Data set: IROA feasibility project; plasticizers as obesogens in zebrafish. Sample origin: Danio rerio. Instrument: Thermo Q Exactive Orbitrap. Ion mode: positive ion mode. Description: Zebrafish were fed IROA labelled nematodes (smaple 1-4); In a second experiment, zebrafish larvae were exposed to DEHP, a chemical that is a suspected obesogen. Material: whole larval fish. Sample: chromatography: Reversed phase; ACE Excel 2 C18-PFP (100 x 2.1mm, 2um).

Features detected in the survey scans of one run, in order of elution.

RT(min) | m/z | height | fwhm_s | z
4.19 | 151.096 | 1.8e5 | 6 | -
4.19 | 168.122 | 5.3e4 | 5 | -
4.19 | 196.154 | 3.8e4 | 5 | -
4.24 | 162.007 | 1.1e5 | 195 | -
4.28 | 79.520 | 8.8e4 | 75 | -
4.31 | 90.977 | 9.6e4 | 11 | -
4.35 | 92.010 | 3.8e4 | 194 | -
4.51 | 200.972 | 6.7e4 | 230 | -
4.52 | 139.087 | 4.2e4 | 7 | -
4.57 | 90.976 | 1.1e5 | 5 | -
4.57 | 143.054 | 4.1e4 | 189 | -
4.59 | 106.992 | 6.0e4 | 235 | -
4.61 | 161.969 | 9.6e4 | 283 | -
4.62 | 90.020 | 7.7e4 | 254 | -
4.66 | 90.977 | 1.0e5 | 8 | -
4.69 | 125.002 | 6.1e4 | 220 | -
4.71 | 146.029 | 5.9e4 | 191 | -
4.71 | 102.518 | 4.9e4 | 236 | -
4.72 | 88.076 | 8.6e4 | 44 | 1
4.77 | 140.961 | 4.2e4 | 310 | -
4.78 | 97.008 | 4.4e4 | 186 | -
4.80 | 114.971 | 4.3e4 | 314 | -
4.91 | 90.977 | 1.0e5 | 19 | -
4.91 | 134.986 | 3.8e4 | 198 | -
4.92 | 79.520 | 7.8e4 | 5 | -
4.96 | 204.122 | 8.5e4 | 9 | 1
4.98 | 100.112 | 1.3e5 | 7 | 1
4.99 | 140.995 | 3.7e4 | 312 | -
5.00 | 105.003 | 5.7e4 | 199 | -
5.02 | 99.003 | 7.9e4 | 223 | -
5.07 | 116.966 | 1.5e5 | 227 | -
5.07 | 190.002 | 5.8e4 | 136 | -
5.09 | 166.986 | 8.4e4 | 131 | -
5.10 | 126.998 | 5.2e4 | 212 | -
5.13 | 163.965 | 4.3e4 | 235 | -
5.17 | 90.977 | 9.4e4 | 15 | -
5.21 | 120.981 | 1.8e5 | 183 | -
5.23 | 167.977 | 9.6e4 | 326 | -
5.26 | 120.966 | 3.7e4 | 231 | -
5.30 | 167.034 | 8.3e4 | 7 | 2
5.30 | 155.527 | 4.0e4 | 7 | -
5.30 | 176.040 | 2.2e5 | 7 | 2
5.31 | 276.070 | 9.1e4 | 7 | -
5.31 | 236.077 | 9.5e4 | 6 | -
5.32 | 164.531 | 1.5e5 | 7 | -
5.32 | 160.973 | 5.1e4 | 279 | -
5.32 | 88.076 | 8.3e4 | 9 | -
5.38 | 165.982 | 3.8e4 | 293 | -
5.45 | 90.977 | 1.0e5 | 5 | -
5.46 | 156.042 | 3.0e5 | 331 | -
5.46 | 89.035 | 1.2e5 | 47 | -
5.54 | 79.520 | 8.4e4 | 37 | -
5.59 | 82.537 | 9.0e4 | 7 | -
5.62 | 174.053 | 3.8e4 | 7 | -
5.64 | 186.980 | 9.5e4 | 331 | -
5.66 | 82.537 | 1.6e5 | 5 | -
5.68 | 184.985 | 2.3e5 | 335 | -
5.71 | 91.524 | 5.2e4 | 33 | -
5.72 | 176.013 | 3.7e4 | 224 | -
5.73 | 79.520 | 1.0e5 | 40 | -
5.73 | 81.014 | 6.2e4 | 88 | -
5.76 | 129.052 | 3.7e4 | 27 | -
5.76 | 90.502 | 4.2e4 | 27 | -
5.77 | 151.035 | 1.7e5 | 101 | -
5.80 | 90.977 | 1.1e5 | 19 | -
5.80 | 126.027 | 5.5e4 | 159 | -
5.80 | 88.521 | 6.7e4 | 98 | -
5.81 | 107.033 | 4.1e4 | 160 | -
5.84 | 83.536 | 6.7e4 | 2 | -
5.84 | 90.976 | 1.0e5 | 111 | -
5.90 | 134.045 | 1.3e5 | 43 | -
5.90 | 211.002 | 6.5e4 | 38 | -
5.91 | 228.133 | 6.2e4 | 4 | -
5.96 | 83.022 | 1.7e5 | 3 | -
5.98 | 77.999 | 4.2e4 | 5 | -
5.99 | 99.014 | 6.2e4 | 9 | -
5.99 | 224.127 | 6.0e4 | 14 | -
6.01 | 83.022 | 1.6e5 | 2 | -
6.02 | 189.123 | 8.9e4 | 3 | 1
6.02 | 83.037 | 6.2e4 | 5 | -
6.02 | 208.628 | 4.0e4 | 3 | -
6.03 | 83.022 | 1.5e5 | 11 | -
6.03 | 208.047 | 1.7e5 | 3 | -
6.03 | 209.054 | 7.1e4 | 3 | -
6.04 | 210.062 | 4.6e4 | 3 | -
6.05 | 83.037 | 5.3e4 | 2 | -
6.05 | 202.179 | 2.0e5 | 2 | 1
6.07 | 90.550 | 4.9e4 | 5 | -
6.07 | 252.108 | 4.5e4 | 3 | -
6.08 | 90.548 | 6.1e4 | 25 | -
6.08 | 131.974 | 6.7e4 | 78 | -
6.08 | 83.037 | 6.1e4 | 2 | -
6.09 | 157.083 | 2.7e5 | 3 | 1
6.09 | 307.043 | 7.3e4 | 3 | 1
6.09 | 82.022 | 5.2e4 | 22 | -
6.09 | 138.043 | 5.1e4 | 3 | -
6.09 | 258.480 | 1.1e5 | 2 | 3
6.09 | 174.534 | 4.9e4 | 3 | -
6.09 | 163.026 | 4.8e4 | 2 | -
6.12 | 90.504 | 5.5e4 | 5 | -
6.13 | 91.524 | 7.6e4 | 31 | -
6.14 | 77.999 | 5.1e4 | 9 | -
6.15 | 124.076 | 7.2e4 | 4 | -
6.16 | 83.037 | 6.9e4 | 11 | -
6.17 | 125.060 | 2.0e5 | 3 | 1
6.17 | 183.062 | 1.7e5 | 3 | 1
6.17 | 129.536 | 1.1e5 | 3 | -
6.17 | 143.070 | 6.8e4 | 3 | -
6.17 | 161.081 | 6.6e4 | 3 | -
6.18 | 88.076 | 9.6e4 | 46 | -
6.18 | 77.998 | 6.0e4 | 4 | -
6.20 | 85.076 | 8.3e4 | 12 | -
6.20 | 70.514 | 3.9e4 | 11 | -
6.21 | 239.102 | 9.4e4 | 2 | 1
6.21 | 271.153 | 5.0e4 | 3 | 2
6.21 | 122.547 | 4.4e4 | 8 | -
6.21 | 156.102 | 1.1e5 | 3 | 1
6.22 | 195.110 | 1.0e5 | 3 | 1
6.22 | 161.003 | 6.5e4 | 100 | -
6.22 | 173.128 | 6.0e4 | 3 | -
6.23 | 306.081 | 8.4e4 | 2 | 1
6.23 | 143.118 | 3.7e4 | 3 | -
6.24 | 90.503 | 6.3e4 | 6 | -
6.25 | 75.055 | 5.0e4 | 68 | -
6.25 | 163.997 | 3.9e4 | 92 | -
6.26 | 187.623 | 3.8e4 | 2 | -
6.27 | 265.650 | 4.2e4 | 2 | -
6.27 | 109.074 | 2.0e5 | 3 | -
6.27 | 194.088 | 1.9e5 | 2 | -
6.27 | 137.069 | 1.5e5 | 3 | -
6.27 | 173.103 | 9.7e4 | 3 | -
6.27 | 256.057 | 7.4e4 | 2 | -
6.27 | 149.059 | 7.1e4 | 3 | -
6.27 | 170.100 | 5.9e4 | 3 | -
6.27 | 141.072 | 4.8e4 | 21 | -
6.27 | 97.074 | 4.3e4 | 2 | -
6.27 | 155.079 | 2.4e5 | 3 | -
6.27 | 125.097 | 2.2e5 | 3 | -
6.27 | 113.069 | 7.2e4 | 3 | -
6.27 | 84.081 | 6.6e4 | 19 | -
6.27 | 188.068 | 6.3e4 | 2 | -
6.27 | 103.054 | 5.3e4 | 2 | -
6.27 | 88.039 | 4.5e4 | 62 | -
6.27 | 111.541 | 4.1e4 | 3 | -
6.28 | 138.091 | 7.6e4 | 2 | -
6.28 | 108.536 | 5.7e4 | 2 | -
6.28 | 131.049 | 5.5e4 | 3 | -
6.28 | 76.039 | 4.7e4 | 290 | -
6.28 | 164.994 | 7.0e4 | 105 | -
6.29 | 108.518 | 5.8e4 | 5 | -
6.29 | 131.081 | 2.7e5 | 51 | 1
6.29 | 85.076 | 1.1e5 | 3 | -
6.29 | 129.066 | 1.0e5 | 56 | -
6.29 | 79.520 | 8.0e4 | 55 | -
6.29 | 87.092 | 5.5e4 | 63 | -
6.29 | 133.097 | 3.7e4 | 55 | -
6.29 | 83.536 | 1.1e5 | 27 | -
6.30 | 162.002 | 5.2e4 | 100 | -
6.30 | 224.041 | 7.1e4 | 2 | -
6.30 | 77.999 | 6.6e4 | 5 | -
6.31 | 191.138 | 6.7e4 | 2 | -
6.32 | 118.123 | 1.8e5 | 5 | 1
6.32 | 143.040 | 1.3e5 | 110 | 1
6.32 | 119.001 | 8.4e4 | 110 | -
6.32 | 173.078 | 4.1e4 | 17 | -
6.33 | 108.081 | 6.0e4 | 8 | -
6.34 | 83.536 | 7.1e4 | 3 | -
6.34 | 309.166 | 4.3e4 | 2 | -
6.34 | 102.055 | 8.3e4 | 64 | -
6.35 | 175.118 | 3.7e4 | 2 | -
6.36 | 275.074 | 1.7e5 | 2 | 1
6.36 | 253.093 | 3.7e4 | 2 | -
6.37 | 228.133 | 6.5e4 | 3 | -
6.37 | 87.004 | 4.7e4 | 54 | -
6.39 | 70.514 | 4.1e4 | 8 | -
6.40 | 268.104 | 2.5e5 | 2 | -
6.40 | 90.503 | 7.3e4 | 14 | -
6.40 | 290.085 | 5.0e4 | 2 | -
6.41 | 323.068 | 5.3e4 | 2 | 2
6.43 | 113.060 | 1.9e5 | 12 | -
6.43 | 77.999 | 6.3e4 | 7 | -
6.43 | 135.041 | 3.8e4 | 11 | -
6.44 | 327.059 | 4.5e4 | 2 | -
6.44 | 216.133 | 3.9e4 | 2 | -
6.46 | 77.999 | 6.2e4 | 3 | -
6.47 | 83.037 | 7.3e4 | 12 | -
6.47 | 116.546 | 5.1e4 | 4 | -
6.47 | 115.039 | 3.6e4 | 3 | -
6.47 | 244.645 | 5.8e4 | 2 | 2
6.47 | 135.102 | 5.2e4 | 7 | -
6.49 | 241.104 | 4.6e4 | 2 | -
6.49 | 185.627 | 2.9e5 | 4 | 2
6.49 | 287.076 | 3.9e4 | 2 | -
6.50 | 190.993 | 6.8e4 | 115 | -
6.50 | 370.245 | 5.1e4 | 5 | 1
6.50 | 124.037 | 4.8e4 | 67 | -
6.51 | 219.125 | 2.5e5 | 2 | -
6.51 | 123.080 | 1.3e5 | 11 | -
6.51 | 212.111 | 1.1e5 | 2 | 1
6.52 | 313.515 | 6.4e4 | 3 | 3
